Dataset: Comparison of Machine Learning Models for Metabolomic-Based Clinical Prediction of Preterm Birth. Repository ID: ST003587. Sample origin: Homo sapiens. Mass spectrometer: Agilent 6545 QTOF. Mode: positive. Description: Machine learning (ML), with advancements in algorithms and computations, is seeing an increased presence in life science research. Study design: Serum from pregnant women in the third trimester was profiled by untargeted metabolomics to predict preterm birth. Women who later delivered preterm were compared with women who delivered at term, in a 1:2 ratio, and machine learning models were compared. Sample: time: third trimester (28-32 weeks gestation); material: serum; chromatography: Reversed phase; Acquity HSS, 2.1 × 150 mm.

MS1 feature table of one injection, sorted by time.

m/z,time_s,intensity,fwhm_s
233.105,453,1.8e3,4
769.490,453,7.6e2,10
288.253,453,1.3e3,3
528.318,454,1.6e3,8
418.754,454,8.7e2,9
184.169,454,3.4e3,3
367.210,454,1.8e3,4
572.343,454,8.5e2,9
725.463,454,8.0e2,11
272.258,454,6.9e2,5
440.265,454,2.4e3,9
484.291,454,2.1e3,9
681.437,454,1.0e3,10
374.226,454,9.6e2,9
506.806,454,8.6e2,9
396.741,454,7.2e2,10
219.173,454,6.4e2,3
232.601,454,5.5e2,4
462.278,455,2.2e3,10
212.088,455,7.7e2,4
469.239,455,6.0e2,4
393.187,455,2.1e3,3
637.410,455,8.9e2,10
594.356,455,7.2e2,8
259.093,455,2.4e3,4
396.239,456,1.7e3,10
309.144,456,8.0e2,6
506.304,456,2.0e3,10
302.213,456,1.2e3,4
550.331,456,1.1e3,11
418.252,456,2.0e3,9
199.132,457,9.8e2,4
593.384,457,5.4e2,11
239.124,457,3.8e3,4
148.562,457,1.3e3,4
139.111,457,6.6e2,4
405.249,457,6.3e2,2
397.181,457,6.2e2,6
255.090,457,5.6e2,3
301.140,458,7.6e2,4
239.161,458,6.1e2,5
281.135,459,1.6e3,6
185.154,459,6.5e2,3
491.281,459,5.7e2,16
505.332,459,1.0e3,7
61.007,459,8.1e2,25
335.182,459,2.4e3,4
409.218,459,1.7e3,5
160.956,460,6.3e2,87
447.255,460,7.7e2,17
409.182,460,5.9e2,5
172.170,460,1.3e3,4
288.289,460,6.5e2,4
68.993,461,1.7e3,58
286.143,461,1.4e3,3
249.109,461,8.2e2,3
203.088,461,6.8e2,3
182.575,462,2.2e3,3
98.096,462,1.5e3,4
277.140,462,1.5e3,8
267.157,462,2.3e3,4
315.215,462,1.1e3,6
329.133,462,6.6e2,4
203.104,463,1.7e3,3
289.141,463,1.4e3,4
198.185,463,5.4e2,4
206.117,463,1.2e3,3
268.188,463,1.4e3,9
181.122,463,8.5e2,5
343.294,463,8.2e2,3
395.203,463,7.8e2,8
411.197,463,6.4e2,4
241.177,463,5.6e2,4
519.291,464,1.6e3,3
541.272,464,7.0e2,5
279.156,464,2.3e3,5
297.130,464,1.6e3,4
231.062,464,1.1e3,4
253.140,464,1.0e3,4
288.645,464,9.8e2,5
228.195,465,3.6e3,8
471.218,465,9.8e2,4
423.197,465,2.4e3,4
237.145,465,1.3e3,5
271.189,465,3.2e3,3
289.200,465,3.0e3,3
208.133,465,1.9e3,4
184.590,465,1.3e3,4
333.164,465,1.0e3,5
287.172,465,1.0e3,4
355.171,465,6.8e2,5
304.283,466,1.5e3,4
164.077,466,7.7e2,3
375.212,466,6.2e2,5
265.176,466,8.4e2,14
180.102,466,7.0e2,4
329.194,467,8.4e2,4
147.030,467,8.4e2,127
347.144,467,5.6e2,4
81.520,468,8.7e2,82
363.213,468,5.6e2,5
89.507,468,2.2e3,81
255.167,468,1.5e3,4
172.169,469,1.5e3,4
313.161,470,1.3e3,4
309.165,470,1.2e3,5
615.260,470,7.2e2,4
283.151,470,1.4e3,8
281.171,470,1.4e3,6
405.186,471,1.4e3,4
391.208,471,8.1e2,6
180.136,471,2.3e3,4
253.176,472,2.7e3,4
251.124,472,2.4e3,5
132.003,472,2.1e3,86
250.114,472,1.5e3,4
359.181,472,1.1e3,6
393.187,472,1.8e3,4
461.272,472,1.1e3,5
209.114,472,1.0e3,10
443.262,472,7.4e2,4
293.135,472,6.3e2,9
247.166,472,1.2e3,4
381.187,473,3.2e3,4
411.197,473,2.9e3,4
200.164,473,1.2e3,4
397.181,473,7.2e2,5
579.853,473,7.0e2,9
304.283,473,2.6e3,3
257.173,473,5.9e2,4
404.268,474,7.9e2,12
382.189,474,6.8e2,4
601.866,474,6.0e2,8
623.390,474,9.7e2,12
223.063,474,9.3e2,4
557.840,474,7.7e2,10
491.313,474,3.5e3,10
579.363,474,1.6e3,11
601.364,475,9.1e2,10
359.239,475,2.3e3,10
535.338,475,2.2e3,11
557.338,475,1.5e3,9
469.788,475,9.1e2,11
535.827,475,8.7e2,10
322.200,475,1.4e3,4
491.801,475,8.7e2,11
357.166,475,7.0e2,4
289.139,475,6.3e2,5
226.119,476,6.3e2,5
344.182,476,5.9e2,4
513.312,476,1.7e3,10
295.150,476,1.2e3,5
235.130,476,9.7e2,14
583.253,476,8.9e2,4
238.179,476,1.1e3,4
448.293,476,8.5e2,9
315.212,477,2.0e3,5
633.253,477,7.0e2,3
150.016,477,2.6e3,4
178.013,477,2.2e3,4
302.999,477,2.2e3,4
179.014,477,2.1e3,4
180.963,477,2.1e3,4
129.001,477,1.4e3,4
158.519,477,1.2e3,4
162.038,477,9.9e2,5
328.150,477,9.2e2,3
180.011,477,8.1e2,5
236.073,477,7.8e2,5
219.047,478,2.8e3,4
347.040,478,2.6e3,2
413.135,478,1.6e3,6
345.202,478,1.2e3,6
459.067,478,1.2e3,4
339.176,478,9.2e2,6
259.533,478,8.6e2,2
125.005,478,6.6e2,3
319.989,478,8.5e2,4
239.020,478,5.5e2,4
469.286,478,1.8e3,11
150.513,478,1.1e3,4
249.109,478,1.1e3,5
175.024,478,7.8e2,5
292.188,478,6.3e2,5
326.231,478,5.4e2,4
171.027,479,8.5e2,5
289.176,479,1.0e3,4
250.060,479,3.8e3,3
385.221,479,2.8e3,4
413.176,479,5.5e2,5
212.088,480,1.3e3,5
247.176,480,7.0e2,4
423.177,480,6.2e2,3
286.273,480,1.9e3,4
225.196,480,1.9e3,4
425.260,480,1.5e3,10
172.169,480,2.4e3,4
447.775,481,7.2e2,11
294.203,481,6.5e2,3
379.171,481,7.2e2,7
255.158,482,2.6e3,4
251.161,482,8.7e2,7
205.120,482,8.2e2,5
299.122,482,5.9e2,4
247.130,484,1.3e3,5
272.258,484,1.1e3,4
225.148,484,7.3e2,4
223.130,484,6.7e2,6
249.145,485,1.8e3,10
332.182,485,1.0e3,4
309.166,485,9.2e2,5
289.140,486,2.6e3,4
353.192,486,1.6e3,4
261.109,486,9.0e2,4
307.187,487,4.0e3,3
461.270,487,6.6e2,9
212.088,487,2.0e3,4
367.209,487,2.6e3,8
385.221,487,2.4e3,3
178.123,487,1.5e3,4
402.247,487,9.6e2,3
421.181,487,5.7e2,5
349.161,488,8.8e2,5
281.135,488,1.1e3,4
325.161,488,7.5e2,8
232.601,488,6.0e2,4
199.169,488,5.7e2,3
330.166,488,8.2e2,5
417.244,488,8.0e2,8
267.119,489,6.0e2,7
265.104,489,1.4e3,4
156.578,489,1.0e3,3
347.218,489,5.8e2,4
233.114,490,1.9e3,5
369.223,491,3.2e3,5
157.083,491,8.9e2,132
652.398,491,6.2e2,11
299.182,492,3.2e3,3
379.207,492,1.1e3,4
373.218,492,6.7e2,5
365.192,492,5.9e2,8
265.148,492,1.2e3,4
351.176,492,1.1e3,4
285.065,492,7.1e2,4
257.070,492,7.0e2,4
450.320,493,2.5e3,4
414.298,493,2.2e3,4
432.309,493,1.9e3,3
302.304,493,1.5e3,4
244.637,493,8.4e2,3
140.068,493,9.9e2,9
630.385,493,8.0e2,10
439.192,493,7.1e2,3
359.218,493,5.7e2,4
347.265,493,6.6e2,3
608.874,493,6.4e2,11
488.265,493,5.6e2,3
263.161,494,3.9e3,5
421.181,494,6.8e2,3
142.976,494,1.1e3,129
299.146,494,8.1e2,4
240.120,494,1.3e3,4
255.099,495,1.3e3,4
563.374,495,7.1e2,6
199.169,495,5.8e2,4
586.359,495,1.2e3,11
608.372,495,9.7e2,9
233.151,495,6.8e2,9
309.130,495,5.7e2,4
275.122,495,1.8e3,4
564.346,495,1.4e3,10
155.570,495,1.2e3,4
269.106,495,8.2e2,4
153.127,495,6.2e2,5
253.140,496,3.1e3,4
248.161,496,6.7e2,5
313.199,496,5.9e2,6
387.179,496,2.3e3,3
213.148,496,1.6e3,4
404.205,496,1.5e3,4
586.861,496,6.8e2,10
185.154,496,5.9e2,5
432.236,496,2.2e3,3
405.187,496,1.8e3,5
425.134,496,1.6e3,3
343.207,496,1.1e3,5
305.171,496,7.6e2,6
189.090,496,6.2e2,4
291.205,497,5.7e2,3
265.142,497,5.5e2,8
396.239,497,7.7e2,13
207.135,498,1.6e3,5
542.333,498,1.4e3,11
564.848,498,8.2e2,9
359.181,498,2.9e3,8
303.216,498,3.6e3,3
347.180,498,1.0e3,5
259.129,498,6.3e2,9
418.252,498,6.1e2,17
295.150,498,5.7e2,20
191.598,499,1.8e3,3
171.085,499,1.1e3,3
335.182,499,2.3e3,5
374.226,499,8.3e2,11
542.834,499,8.0e2,10
186.956,499,1.2e3,86
341.168,499,9.8e2,5
520.320,500,1.3e3,11
126.075,500,9.0e2,4
379.171,500,1.0e3,6
101.950,501,1.4e3,129
681.436,501,1.0e3,13
198.185,501,4.1e3,3
498.307,501,1.3e3,10
307.114,501,8.3e2,4
520.821,501,8.3e2,8
251.088,502,5.7e2,4
637.410,502,1.6e3,14
254.120,502,1.6e3,4
279.192,503,8.3e2,6
476.796,503,6.0e2,12
263.161,503,3.9e3,4
204.090,503,3.0e3,3
255.156,503,2.1e3,3
311.145,503,1.9e3,7
333.166,503,1.8e3,4
386.252,503,1.7e3,3
224.603,503,1.2e3,3
316.283,503,1.1e3,4
251.162,503,8.6e2,5
452.187,503,8.4e2,3
476.185,503,6.4e2,3
453.180,503,5.5e2,4
638.414,503,5.5e2,11
369.225,504,3.5e3,3
351.215,504,2.8e3,3
759.426,504,1.0e3,2
594.388,504,6.4e2,12
341.120,504,6.0e2,3
476.294,504,1.2e3,11
472.301,505,1.9e3,3
414.296,505,8.5e2,3
432.308,505,5.6e2,3
593.385,505,2.7e3,10
450.319,505,1.8e3,4
531.218,505,1.2e3,4
275.161,505,1.1e3,15
121.028,505,5.8e2,4
467.166,505,2.8e3,3
544.403,505,5.4e2,13
269.171,506,2.1e3,4
307.047,506,2.1e3,4
242.068,506,9.7e2,3
172.052,506,9.3e2,5
114.501,506,7.3e2,4
324.038,506,7.1e2,4
93.989,506,7.0e2,4
137.522,506,8.9e2,4
299.182,506,2.7e3,4
181.038,506,6.4e2,4
549.359,507,3.5e3,11
209.117,507,1.1e3,3
251.127,507,1.5e3,4
454.281,507,9.0e2,12
379.207,507,6.1e2,4
349.161,508,6.0e2,5
432.268,508,6.3e2,10
174.559,508,6.0e2,5
345.166,508,5.9e2,6
500.377,508,5.5e2,12
439.228,509,3.0e3,5
281.171,509,8.0e2,10
272.294,510,1.1e3,4
505.278,510,8.0e2,3
319.150,511,2.1e3,4
337.160,511,5.8e2,7
153.127,511,6.7e2,4
171.138,511,6.5e2,4
456.351,511,5.6e2,10
128.951,512,1.6e3,88
193.120,512,5.5e2,5
295.188,512,5.6e2,6
339.176,512,3.5e3,7
209.153,513,3.2e3,4
231.135,513,2.0e3,4
331.150,513,1.6e3,3
233.608,513,8.6e2,4
121.089,513,5.4e2,4
369.225,513,3.4e3,4
253.119,513,8.7e2,4
332.314,513,5.6e2,3
213.096,513,1.6e3,4
122.096,513,7.0e2,9
367.207,513,5.4e2,8
330.299,514,1.4e3,4
306.203,514,7.8e2,4
335.218,514,5.8e2,5
305.171,514,6.5e2,7
96.960,514,7.3e2,114
331.223,514,6.0e2,5
